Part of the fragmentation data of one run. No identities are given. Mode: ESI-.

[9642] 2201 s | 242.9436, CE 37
mz:52.0239 | i:53 / mz:118.9668 | i:104 / mz:121.1549 | i:54 / mz:146.9613 | i:777 / mz:149.0177 | i:61 / mz:150.8560 | i:68 / mz:174.9567 | i:999 / mz:225.8951 | i:61

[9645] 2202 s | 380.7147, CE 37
mz:70.9817 | i:162 / mz:70.9857 | i:116 / mz:126.9050 | i:999 / mz:238.7272 | i:54 / mz:380.7166 | i:73

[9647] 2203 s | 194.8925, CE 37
mz:126.9052 | i:999 / mz:194.8930 | i:38

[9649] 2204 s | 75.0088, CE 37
mz:72.9931 | i:73 / mz:75.0088 | i:999

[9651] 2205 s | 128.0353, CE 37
mz:52.7566 | i:117 / mz:54.1104 | i:122 / mz:54.7270 | i:120 / mz:56.3439 | i:101 / mz:59.4830 | i:112 / mz:59.5218 | i:110 / mz:66.0008 | i:122 / mz:72.3845 | i:205 / mz:84.7534 | i:138 / mz:105.7589 | i:122 / mz:128.0352 | i:999

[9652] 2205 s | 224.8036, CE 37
mz:126.9050 | i:999 / mz:224.8027 | i:83

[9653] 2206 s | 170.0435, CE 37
mz:60.2293 | i:119 / mz:60.8864 | i:125 / mz:62.2261 | i:132 / mz:73.8685 | i:123 / mz:77.4602 | i:128 / mz:102.0563 | i:999

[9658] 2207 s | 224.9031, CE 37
mz:126.9051 | i:999 / mz:224.9035 | i:33

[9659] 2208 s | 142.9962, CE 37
mz:61.4974 | i:55 / mz:68.5288 | i:51 / mz:75.0087 | i:999 / mz:80.9241 | i:48 / mz:90.3909 | i:58

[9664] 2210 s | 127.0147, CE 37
mz:126.9051 | i:999

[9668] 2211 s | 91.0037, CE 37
mz:50.8336 | i:421 / mz:51.3759 | i:359 / mz:65.1519 | i:362 / mz:70.9645 | i:358 / mz:72.4255 | i:999 / mz:81.9254 | i:392

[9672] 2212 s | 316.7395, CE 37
mz:112.9854 | i:100 / mz:126.9051 | i:227 / mz:210.9263 | i:21 / mz:316.7397 | i:999

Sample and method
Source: Mus musculus
Acquired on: Thermo Q Exactive Plus Orbitrap
Time: 60 min after glutamine
Material: primary hepatocytes
Treatment: 5 mM glutamine resupply after glutamine-free medium
Genotype: wild type
This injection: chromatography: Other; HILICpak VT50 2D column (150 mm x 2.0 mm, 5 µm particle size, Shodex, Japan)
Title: GLS2KO vs WT mouse hepatocytes
